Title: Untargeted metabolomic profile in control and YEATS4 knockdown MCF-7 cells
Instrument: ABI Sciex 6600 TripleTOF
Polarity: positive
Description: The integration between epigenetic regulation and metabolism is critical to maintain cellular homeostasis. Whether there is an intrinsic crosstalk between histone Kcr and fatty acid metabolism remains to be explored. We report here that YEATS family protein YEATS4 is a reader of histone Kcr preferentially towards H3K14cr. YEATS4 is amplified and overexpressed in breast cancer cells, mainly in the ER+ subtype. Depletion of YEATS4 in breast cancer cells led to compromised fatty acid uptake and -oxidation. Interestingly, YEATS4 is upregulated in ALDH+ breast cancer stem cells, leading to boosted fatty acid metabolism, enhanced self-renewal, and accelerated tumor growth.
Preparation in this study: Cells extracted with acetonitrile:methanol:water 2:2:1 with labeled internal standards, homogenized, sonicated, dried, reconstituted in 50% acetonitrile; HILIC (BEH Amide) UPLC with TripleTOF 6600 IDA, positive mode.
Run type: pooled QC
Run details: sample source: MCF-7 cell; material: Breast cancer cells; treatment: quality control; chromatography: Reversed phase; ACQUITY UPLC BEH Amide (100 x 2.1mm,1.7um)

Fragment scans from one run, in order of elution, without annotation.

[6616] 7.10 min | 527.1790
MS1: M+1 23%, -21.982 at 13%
m/z       int %
-------------------
65.9545   2
70.0684   2
85.0296   2
127.0453  1
136.0627  2
137.0069  1
145.0555  2
159.1162  1
163.0707  3
164.9406  1
171.2061  1
182.8177  1
187.9901  1
188.9625  1
212.1062  1
213.1000  3
223.0801  2
226.1637  1
228.8813  1
243.0611  1
247.1071  1
259.1286  1
325.1263  2
347.1063  2
365.1230  4
398.1458  2
487.2247  2
527.1789  100

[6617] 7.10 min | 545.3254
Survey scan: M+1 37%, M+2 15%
m/z       int %
-------------------
53.9023   4
86.1073   4
120.0879  4
123.0584  4
134.0278  4
180.0917  52
199.1040  4
200.1187  4
204.0905  8
213.0918  4
232.1202  4
276.1516  8
284.0804  4
301.0691  4
305.0913  4
321.1449  4
353.2232  4
359.1032  4
362.2125  4
365.1123  4
387.2624  8
389.1896  4
431.1377  4
431.9406  4
486.4712  8
527.1789  28
527.3241  8
545.3217  100

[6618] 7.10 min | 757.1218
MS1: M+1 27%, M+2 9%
m/z       int %
-------------------
136.0659  13
137.0842  4
146.1714  4
184.9522  4
187.8802  4
189.0784  4
232.0923  9
250.1007  47
316.1651  4
321.7874  4
333.2294  4
348.0836  18
363.1412  4
371.8268  4
405.0345  4
410.0476  9
428.0356  13
443.3062  4
444.0936  4
446.8166  4
447.1850  9
452.7208  4
508.0182  13
545.3217  13
559.0197  9
604.0517  38
622.0516  22
757.1196  100

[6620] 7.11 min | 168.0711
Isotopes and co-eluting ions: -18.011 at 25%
m/z       int %
-------------------
43.0190   12
44.9256   14
45.0321   28
49.9931   12
51.0811   12
56.0498   12
56.9689   12
59.9897   12
67.0513   14
68.0527   14
70.0684   12
75.0830   12
78.0365   14
79.0091   12
80.0142   12
81.0344   14
81.8702   12
94.0687   14
95.0623   100
97.0636   14
107.0587  14
109.0601  14
111.9854  12
112.9990  12
115.9415  12
122.0626  28
137.0826  14
150.0624  28

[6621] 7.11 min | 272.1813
m/z       int %
-------------------
43.0568   5
60.0550   14
61.0282   5
70.0649   100
72.0850   9
74.0442   5
75.0306   5
83.0622   5
84.0926   5
95.0623   5
98.0353   5
112.0881  32
113.0767  5
115.0851  5
116.0747  23
123.0584  5
153.0799  9
158.0968  9
165.9964  9
168.0123  9
169.0669  14
175.1285  34
181.9883  9
196.1032  9
213.1308  9
254.1777  9
255.1556  9
272.1795  19

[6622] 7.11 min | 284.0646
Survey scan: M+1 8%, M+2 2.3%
m/z       int %
-------------------
53.0381   5
68.0527   5
70.0673   5
71.0743   5
72.0420   5
80.0582   5
81.0331   7
84.0475   33
96.0445   9
98.0617   47
98.9852   5
100.0268  5
105.9738  5
108.0469  53
109.0308  32
110.0737  9
122.0673  5
122.9851  5
124.0409  5
126.0557  100
136.0643  9
138.0584  12
141.0000  7
144.0670  12
146.0321  5
150.0607  16
168.0706  21
206.0265  36

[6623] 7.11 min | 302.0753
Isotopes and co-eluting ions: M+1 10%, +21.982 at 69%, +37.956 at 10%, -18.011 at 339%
m/z       int %
-------------------
43.0190   3
56.0498   1
60.0441   2
70.0661   2
80.0494   5
81.0369   10
84.0462   26
96.0431   4
98.0617   25
98.9838   7
108.0498  34
109.0308  21
122.0642  3
122.9882  3
124.0456  3
126.0572  100
127.0453  2
138.0584  13
141.0000  5
144.0704  11
150.0590  18
168.0688  33
171.9848  3
173.9959  2
186.0815  2
206.0305  54
243.9997  5
248.0380  5

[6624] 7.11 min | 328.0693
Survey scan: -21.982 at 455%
m/z       int %
-------------------
57.0697   40
70.0661   100
81.0357   40
84.0475   40
98.0631   40
98.9866   80
108.0513  40
109.0264  40
110.0722  40
124.0034  20
126.0620  100
129.0730  20
138.0584  40
140.0454  20
140.9917  20
148.0242  40
150.0555  60
161.0401  20
164.0880  20
166.0978  20
168.0742  60
170.0826  20
171.9774  20
178.0381  40
183.1618  40
206.0325  100
231.0978  60
310.0552  60

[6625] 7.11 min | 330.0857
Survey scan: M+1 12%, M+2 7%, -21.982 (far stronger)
m/z       int %
-------------------
70.0696   19
91.0563   19
98.0255   19
98.9866   38
116.0747  19
117.0808  19
130.1033  9
136.8918  9
144.0131  9
149.0124  9
151.0540  19
152.0349  38
155.0860  9
161.0776  9
167.0482  19
169.0778  9
201.0382  53
203.0458  19
237.0363  28
255.0591  28
256.0363  28
267.0497  19
273.0612  38
278.0934  28
285.0619  75
312.0703  59
313.0592  47
330.0865  100

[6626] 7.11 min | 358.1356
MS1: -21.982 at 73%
m/z       int %
-------------------
70.0649   20
76.0407   100
84.0462   51
123.0537  70
124.0081  20
126.0036  30
129.1018  40
130.0520  51
132.0647  10
143.0365  40
147.1159  20
155.0563  20
156.0782  20
183.0306  40
184.1160  20
204.1427  20
209.1020  30
211.0207  20
229.0387  40
243.1027  40
244.1864  20
261.1165  20
283.0486  20
285.0690  30
313.1139  20
330.0993  20
341.1155  30
358.1398  93

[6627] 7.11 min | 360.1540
m/z       int %
-------------------
61.8909   4
70.0673   100
88.0402   9
102.0525  9
109.0308  4
116.0747  13
123.0584  9
125.0777  9
127.0263  4
129.0762  4
130.0536  9
138.0683  4
140.0870  4
148.0652  9
167.0882  9
168.0724  9
185.0994  18
197.1121  9
215.1173  13
227.1136  9
232.1095  9
237.0991  13
244.1732  9
245.1206  22
255.1039  9
283.1006  9
325.1111  9
358.1318  9

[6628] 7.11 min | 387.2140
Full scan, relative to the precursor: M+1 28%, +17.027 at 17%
m/z       int %
-------------------
60.0572   20
70.0649   60
84.0862   20
112.0940  40
115.0911  20
116.0762  20
124.9583  20
133.0307  20
136.0676  20
137.0711  20
145.0471  20
157.1087  20
158.0968  20
175.1304  100
185.1032  20
195.1224  20
196.0697  20
212.1143  20
213.0918  20
214.1352  20
230.1588  20
231.1064  60
245.1272  20
253.1884  20
254.1755  60
254.9379  20
272.1772  100
370.1971  40

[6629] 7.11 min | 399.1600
m/z       int %
-------------------
56.0519   4
69.0335   4
70.0684   9
71.0838   9
72.0814   13
84.0488   9
97.0304   37
100.0858  4
102.0582  26
119.0092  4
122.0735  4
126.0588  4
129.0539  9
136.0643  100
137.0530  4
145.0386  4
150.0607  4
151.0626  4
169.1052  4
171.0866  9
180.1125  4
184.0988  4
189.7960  4
237.1250  4
250.1029  80
302.1479  9
340.9286  9
387.2237  9

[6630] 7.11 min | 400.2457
m/z       int %
-------------------
70.0684   26
72.0802   13
97.0318   20
102.0567  13
110.0766  13
112.0925  13
129.1082  13
136.0676  13
156.0852  13
157.1193  13
178.9544  13
194.1421  13
237.1488  13
244.1403  20
250.1074  20
251.1018  13
254.1665  51
255.1556  20
271.0191  13
272.1980  13
280.0020  20
285.1805  13
301.0593  13
338.1939  20
341.1882  13
355.0295  13
383.2241  26
400.2433  100

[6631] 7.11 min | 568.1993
m/z       int %
-------------------
130.0568  7
136.0446  7
177.0400  100
193.0685  4
211.0799  13
231.0508  46
235.0391  6
243.0501  23
245.0656  14
247.0298  4
257.0853  4
265.0371  4
271.0376  18
275.0201  4
276.3385  4
288.0809  6
289.0598  4
306.0912  30
318.0697  7
328.0597  4
340.0780  4
346.0728  7
400.2602  4
412.0792  4
421.1032  93
475.1129  30
532.1436  6
550.1533  58

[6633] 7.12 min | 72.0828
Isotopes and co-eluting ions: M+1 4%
m/z       int %
-------------------
41.0483   43
42.0375   100
43.0467   43
44.0520   50
52.0205   43
53.2327   50
54.7995   43
55.2561   43
56.0540   50
56.1751   43
57.0612   50
58.7412   43
61.6390   43
62.2928   43
62.5215   43
62.6349   43
63.1554   43
63.2593   43
63.7308   43
64.6123   43
65.2998   43
66.2641   43
66.4301   43
67.0351   43
70.0649   43
72.0849   50

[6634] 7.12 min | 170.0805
m/z       int %
-------------------
42.0338   4
44.0492   5
56.0498   6
57.0580   3
68.0503   2
70.0661   10
72.0837   100
81.0470   3
83.0622   13
95.0622   2
96.0706   16
97.0774   7
109.0792  7
124.0894  28

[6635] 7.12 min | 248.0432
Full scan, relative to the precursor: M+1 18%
m/z       int %
-------------------
42.0365   2
43.0098   1
44.0501   2
53.0380   1
55.0193   1
56.0529   3
57.0570   2
67.0443   1
68.0492   1
69.0358   1
70.0661   5
72.0825   100
80.0544   2
83.0660   2
84.0836   2
85.0282   2
95.0636   2
96.0679   5
97.0304   7
98.9851   3
108.0497  3
109.0821  2
115.0398  2
122.0610  2
124.0878  8
136.0692  3
137.0726  6
177.1204  2

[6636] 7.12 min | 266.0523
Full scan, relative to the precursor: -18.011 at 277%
m/z       int %
-------------------
53.0391   20
57.0347   20
59.0518   20
70.0649   60
71.0127   40
72.0813   40
78.9866   20
81.0495   40
84.0423   20
86.0616   40
96.0445   20
96.8851   20
97.0331   20
98.0672   80
100.0745  40
102.0553  20
104.9836  20
116.0716  20
117.0366  20
122.0735  40
123.0786  40
126.0540  100
129.1049  40
136.0626  60
137.0743  20
147.1210  40
150.0572  40
173.1367  40

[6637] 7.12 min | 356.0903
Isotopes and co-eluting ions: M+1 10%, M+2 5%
m/z       int %
-------------------
56.0508   6
76.0407   100
84.0449   68
85.0308   2
99.0606   3
106.0012  2
124.0096  43
130.0536  67
145.0639  3
156.0693  3
173.0997  9
181.0358  45
190.0245  19
199.0742  3
209.0267  13
211.0819  5
218.0147  7
227.0415  34
235.0476  10
236.0333  3
247.0473  5
257.0829  3
281.0541  21
287.9043  5
293.0516  14
339.0653  3
342.9243  3
343.9139  3

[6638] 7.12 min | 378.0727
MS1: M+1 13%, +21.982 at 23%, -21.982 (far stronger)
m/z       int %
-------------------
66.0332   16
76.0432   32
84.0514   24
98.0213   16
124.0080  32
129.1065  16
130.0552  24
145.9896  54
149.0363  16
156.0799  16
166.0778  16
167.0482  16
177.0643  16
179.1217  16
181.0377  40
184.0892  16
211.0819  16
221.0632  32
223.1451  16
226.1319  16
227.0436  24
231.0123  16
235.0390  16
236.0268  16
249.0260  100
278.0886  24
281.0588  16
315.0340  24

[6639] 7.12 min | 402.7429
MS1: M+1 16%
m/z       int %
-------------------
50.0647   20
70.0661   60
72.0849   60
74.0611   20
82.0636   20
84.0849   40
86.0616   20
88.0231   20
97.0290   60
113.9871  20
128.0643  20
129.1065  100
130.0936  20
136.0692  20
140.0803  40
145.9947  20
148.0668  20
154.9652  20
155.0807  20
171.1233  40
173.1349  20
179.0859  20
184.1216  20
185.1050  20
194.0950  20
228.1758  40
254.9736  40
394.2210  40

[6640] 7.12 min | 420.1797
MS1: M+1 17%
m/z       int %
-------------------
60.0811   5
70.0696   5
70.9499   9
86.0994   9
97.0345   14
101.0865  5
104.1071  100
110.0265  5
113.0258  5
132.8961  5
140.9215  5
141.1017  5
151.0487  5
168.0596  9
180.0068  5
184.0759  9
185.0802  5
199.0405  5
203.0797  9
212.0590  5
217.1254  9
258.1205  97
260.2881  5
262.1552  5
284.1442  5
311.1473  5
330.7838  5
420.1777  14

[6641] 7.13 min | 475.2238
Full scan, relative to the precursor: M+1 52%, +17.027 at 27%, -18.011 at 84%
m/z       int %
-------------------
70.0672   50
104.1071  50
129.1065  50
130.1001  50
153.1111  25
155.0912  25
158.0207  50
170.0348  25
171.1214  75
175.1117  25
185.0744  25
199.1158  100
202.0676  75
227.1093  50
231.1063  50
234.2145  25
241.0930  25
244.1226  25
245.1337  25
249.1258  25
253.8528  25
258.1183  25
259.1013  75
284.1348  50
287.1489  50
328.1588  50
356.1583  50
374.1798  100

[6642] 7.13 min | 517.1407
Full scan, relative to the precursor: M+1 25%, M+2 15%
m/z       int %
-------------------
72.0813   6
97.0345   2
136.0643  63
158.8397  2
170.0623  19
177.0156  2
182.1020  2
186.0776  2
195.1007  2
204.0964  2
215.1461  2
217.1275  4
223.0842  2
241.1476  2
253.0273  2
264.2665  2
271.1023  2
314.1964  8
327.7796  2
328.1436  2
347.0040  2
348.0808  100
352.4311  2
362.0037  2
370.1159  2
374.1608  2
388.1449  2
402.2475  2

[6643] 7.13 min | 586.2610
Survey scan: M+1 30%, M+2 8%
m/z       int %
-------------------
70.0684   2
180.0954  100
348.0861  3

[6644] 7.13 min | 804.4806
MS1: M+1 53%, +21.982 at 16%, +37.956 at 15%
m/z       int %
-------------------
57.0166   4
70.0684   4
180.0973  43
201.1118  4
213.8761  4
235.0153  4
245.0171  4
247.9826  4
272.0843  4
276.1678  4
308.1007  4
332.0656  4
357.1483  4
422.1851  4
457.0849  4
478.2208  4
511.2953  4
530.6337  4
533.3793  4
558.2421  4
572.6922  4
586.1933  4
586.3124  8
783.4975  4
786.3166  4
786.4506  4
787.4598  8
804.4772  100

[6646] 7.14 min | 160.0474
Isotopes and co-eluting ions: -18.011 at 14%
m/z       int %
-------------------
41.0429   12
41.9664   12
43.0669   12
56.0498   28
57.9864   14
58.9989   28
60.0386   14
61.0139   28
68.0503   55
69.0767   12
70.0707   14
70.9985   55
80.0506   28
81.0596   28
81.9363   14
85.0166   28
86.0094   69
87.0291   28
88.0244   14
95.0649   14
99.0704   14
100.0773  55
101.0681  12
109.1349  12
114.0411  100
117.9079  14
119.0506  12
125.0352  14

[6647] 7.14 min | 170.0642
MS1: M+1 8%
m/z       int %
-------------------
42.0356   3
44.0510   7
56.0519   4
57.0570   2
68.0515   2
70.0660   7
72.0825   100
81.0483   2
83.0622   10
95.0622   2
96.0706   9
97.0802   4
109.0777  4
124.0910  17

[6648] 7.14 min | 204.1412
m/z       int %
-------------------
41.0411   4
43.0208   6
53.0411   4
55.0182   4
56.0540   4
57.0336   4
60.0463   4
67.0558   4
68.0492   4
69.0405   4
70.0696   10
71.0518   4
72.0849   43
80.0518   6
81.0356   19
83.0635   10
84.0836   100
85.0321   6
96.0472   25
97.0331   8
98.0602   20
99.0480   6
102.9702  6
109.0307  6
124.0925  10
126.0619  8
138.0550  15
144.0703  13

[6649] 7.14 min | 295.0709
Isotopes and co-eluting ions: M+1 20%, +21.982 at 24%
m/z       int %
-------------------
46.0659   33
53.0196   33
70.0731   33
73.0667   33
84.0823   100
85.0256   33
86.0068   33
86.9924   33
88.0244   33
96.0500   33
98.0269   67
102.9688  33
111.0815  33
112.0211  33
114.0021  33
115.8386  33
128.0213  100
138.0022  67
144.0197  67
156.0184  67
174.0273  67
186.0258  67
189.0377  67
190.0245  67
192.0329  67
214.0241  100
241.0341  100
259.0448  100

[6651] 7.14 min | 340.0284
m/z       int %
-------------------
70.0660   64
84.0462   32
108.0001  32
110.0736  32
112.0925  32
123.0599  100
130.0536  32
131.0475  32
136.0675  80
140.0886  32
154.1022  32
155.0842  16
156.0886  64
157.0805  16
158.0914  16
166.0597  16
169.0412  16
170.0715  16
171.1012  16
175.1228  64
181.0755  32
182.0697  80
230.0776  32
241.1345  32
257.1009  32
258.1092  32
262.9567  32
304.1639  48

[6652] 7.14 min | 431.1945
m/z       int %
-------------------
70.0672   100
122.0765  25
127.0880  25
129.1049  25
148.0617  38
153.0676  13
155.0842  63
159.0842  13
169.1033  13
173.0960  25
175.1228  25
181.0907  13
182.0641  25
187.0777  38
194.1087  63
197.1100  25
199.0861  13
241.0908  25
245.0237  25
256.1396  25
259.1059  25
272.1051  25
284.1442  38
298.1353  25
344.1667  25
360.1584  25
386.2009  38
413.1809  25

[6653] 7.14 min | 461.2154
m/z       int %
-------------------
70.0719   41
102.0624  28
112.0895  28
115.0865  28
129.1033  28
130.0872  14
136.0675  14
143.0785  14
152.0660  14
154.0585  14
158.1055  14
163.0455  14
171.1141  14
172.0603  14
175.1266  41
183.0610  14
185.1012  14
187.0739  28
218.1620  28
244.1050  28
255.1105  28
263.0981  55
284.1276  28
290.1621  28
304.1689  55
431.2513  28
443.1965  41
461.2165  100

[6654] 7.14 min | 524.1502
m/z       int %
-------------------
42.9131   3
52.0023   3
85.0308   3
88.0270   3
97.0345   7
104.0468  3
134.0342  17
136.0659  40
140.1551  3
145.0571  7
149.0466  3
150.0606  3
163.0652  7
164.0735  3
173.0960  3
223.0800  100
227.0775  3
232.1029  3
235.0282  3
247.0782  3
259.1194  3
284.0589  3
331.6815  7
348.0782  7
409.2481  10
428.0557  21
444.1378  7
461.2768  10

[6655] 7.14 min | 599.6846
m/z       int %
-------------------
151.8616  50
169.1033  100
171.1196  50
183.1599  100
184.1559  50
200.1146  50
201.1318  50
211.1513  100
223.0863  100
232.9987  50
243.1442  100
244.1577  50
249.0216  50
251.1195  100
253.7633  50
276.1772  50
314.1939  50
317.3531  50
337.1633  50
344.1068  50
344.7223  50
352.1488  50
370.0753  50
378.0555  50
385.2707  50
397.2263  50
409.1799  50
453.3039  100

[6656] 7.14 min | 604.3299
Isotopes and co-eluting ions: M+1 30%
m/z       int %
-------------------
53.8971   2
97.0290   2
112.0865  2
119.8477  2
181.1039  2
207.1049  2
255.1509  4
272.1329  2
284.0613  2
285.0760  2
303.0816  2
303.6715  2
310.1911  2
312.1868  2
358.8074  2
359.2974  2
360.2037  2
390.1160  2
396.0844  2
401.2024  2
408.2139  2
417.1038  2
417.8130  2
423.0923  4
424.0902  2
435.0947  2
587.3030  4
604.3346  100

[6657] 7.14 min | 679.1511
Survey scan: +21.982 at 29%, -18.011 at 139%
m/z       int %
-------------------
123.0567  53
136.0692  11
175.1675  11
187.0777  11
204.8962  11
211.8585  11
247.1025  32
264.2527  11
300.1673  11
308.1007  11
312.1794  11
324.0576  42
328.0748  11
334.1765  11
348.0860  21
378.0883  21
415.0427  32
418.3245  11
425.0632  21
426.0402  11
428.0702  21
438.8109  11
522.0669  21
539.0873  32
540.0798  21
604.3312  100
661.3351  21
662.1522  21

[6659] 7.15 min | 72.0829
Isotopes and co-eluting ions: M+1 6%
m/z       int %
-------------------
42.0338   100
44.0556   33
46.9052   29
47.0584   29
48.9542   29
50.9174   29
52.9837   29
54.9056   29
56.0529   67
56.7410   29
57.0590   67
58.4506   29
59.5278   29
59.7264   29
59.8906   29
60.1933   29
64.8259   29
65.3486   29
65.6238   29
66.5469   33
67.3484   29
68.2823   29
68.6253   29
68.8444   29
69.2250   29
69.7593   29
70.0636   33
70.2095   29

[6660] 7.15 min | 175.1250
m/z       int %
-------------------
42.0338   4
43.0540   3
54.0437   3
55.0192   1
56.0518   1
58.9956   3
60.0571   10
70.0660   100
71.0552   3
72.0860   3
73.0173   1
74.0090   4
83.0608   1
84.0860   3
85.0177   1
86.0106   4
88.0256   5
98.0629   3
100.0153  1
101.0185  5
102.0196  3
110.0691  1
112.0239  3
114.0440  1
116.0685  4
130.0999  4
147.0304  3
175.1282  3

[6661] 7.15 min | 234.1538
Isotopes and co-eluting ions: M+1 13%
m/z       int %
-------------------
45.0358   6
55.0588   6
56.0497   12
60.0451   3
62.9322   6
69.0719   3
70.0671   6
71.0623   3
78.0339   6
80.0505   9
83.0493   9
84.0822   100
85.0709   3
87.0394   3
89.0650   6
101.0623  15
106.0329  6
110.0735  9
111.0458  27
123.0582  55
136.9376  6
146.0879  6
151.8666  12
155.0717  17
173.0884  15
179.8746  6
207.8901  12
217.1085  6

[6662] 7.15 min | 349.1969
m/z       int %
-------------------
60.0451   7
70.0660   7
74.0658   2
84.0487   3
95.0607   2
97.0302   14
98.0351   6
100.0266  2
113.0735  2
115.0924  3
117.0699  2
120.0430  3
130.0550  4
136.0673  81
137.0692  100
142.0379  5
147.0833  6
158.0965  4
171.0807  7
185.0990  3
192.0852  3
227.1196  9
228.1012  4
244.1442  3
245.1333  5
262.1617  22
331.1796  3
349.1956  8

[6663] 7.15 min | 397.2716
m/z       int %
-------------------
72.0478   4
97.0330   5
100.0800  100
136.0657  23
137.0708  16
147.0816  4
150.0604  4
153.0587  2
162.0777  2
165.0378  2
168.0776  4
170.0859  2
171.0752  2
176.9630  2
180.8900  2
185.1487  2
193.0213  2
204.0861  4
213.1283  4
227.1259  4
250.1069  9
255.1506  4
262.1730  4
282.2070  5
304.0067  4
352.2117  4
380.2332  5
397.2735  14

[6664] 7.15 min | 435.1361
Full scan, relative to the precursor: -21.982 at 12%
m/z       int %
-------------------
76.0222   43
100.0786  29
126.0586  29
128.0387  29
130.0534  29
136.0591  14
156.0761  14
162.0276  29
168.0703  14
172.8444  14
177.0341  14
179.0499  92
201.0478  14
203.1175  29
204.0841  14
205.0952  14
206.0341  14
209.1158  14
214.9315  14
231.1124  14
233.0649  57
245.0629  14
245.7873  14
248.0464  14
252.1290  14
284.0657  43
308.1028  100
394.0503  29

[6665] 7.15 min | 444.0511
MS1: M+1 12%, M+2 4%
m/z       int %
-------------------
97.0316   5
135.0349  2
143.1203  1
152.0606  100

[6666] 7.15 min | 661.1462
m/z       int %
-------------------
97.0330   3
123.0628  17
135.0398  7
136.0673  7
143.1203  3
152.0623  100
197.8899  3
205.0429  3
229.0978  3
247.1000  7
257.1975  3
273.1536  3
282.8117  3
295.9984  3
329.1291  3
343.1294  7
348.0856  34
396.7330  3
412.0157  3
415.0450  17
425.0423  3
428.0493  7
441.0978  3
444.2320  3
469.2273  3
521.0777  3
539.0900  3
644.3679  7

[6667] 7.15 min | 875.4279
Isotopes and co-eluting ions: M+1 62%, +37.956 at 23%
m/z       int %
-------------------
136.0673  6
159.0947  11
198.0560  6
212.8494  6
236.2489  6
266.0809  6
269.1340  6
428.0668  6
441.0771  6
470.1898  6
475.2498  6
516.2895  6
521.1002  6
524.0590  6
579.6946  6
581.8487  6
584.1731  6
623.2357  6
653.0731  6
653.9677  6
660.9729  6
661.3523  56
662.6938  6
672.5745  6
683.7808  6
706.0940  6
716.4498  6
875.4286  100

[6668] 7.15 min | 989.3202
m/z       int %
-------------------
72.0836   50
101.0722  50
226.1273  25
227.0603  25
236.8325  25
268.1711  25
272.1790  50
273.1327  25
286.1848  50
325.1840  50
326.1960  50
343.2049  100
430.2212  25
443.2935  50
470.2416  75
488.2636  50
497.2857  50
511.7650  25
568.3276  50
664.1092  50
665.1309  50
686.3814  75
702.3980  50
760.8738  50
851.4078  50
875.4328  75
875.9401  50
922.9864  50

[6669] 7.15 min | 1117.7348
m/z       int %
-------------------
242.8153  33
286.1777  67
298.9483  33
313.2800  33
343.2206  33
362.8808  33
402.6557  33
442.2822  67
468.2293  33
497.2826  33
539.4489  33
656.0862  33
664.1490  33
665.1417  33
673.3875  33
683.1636  33
685.3398  33
685.6158  33
686.3851  33
688.3195  33
698.8344  33
716.6154  33
742.0240  33
751.8452  33
760.5444  33
769.9369  33
989.5468  100
1029.5767 67

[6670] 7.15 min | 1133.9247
m/z       int %
-------------------
86.0980   11
226.1315  11
272.1720  100
273.1792  11
371.1732  11
389.1695  11
470.2477  21
471.2387  16
488.2605  27
489.2733  11
497.2920  46
498.2891  16
568.3310  68
569.3365  16
571.3301  11
699.3621  11
700.3770  16
894.2361  11
927.4878  11
928.4810  11
1117.7518 11
1117.8552 11
1118.0948 11
1129.0474 11
1131.3435 11
1131.5043 16
1131.6414 21
1131.7737 21

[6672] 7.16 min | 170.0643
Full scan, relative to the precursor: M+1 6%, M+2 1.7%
m/z       int %
-------------------
42.0347   3
44.0520   4
56.0519   3
57.0581   3
70.0673   9
72.0838   100
81.0458   1
83.0648   6
95.0636   1
96.0707   5
97.0803   3
109.0807  2
124.0926  11
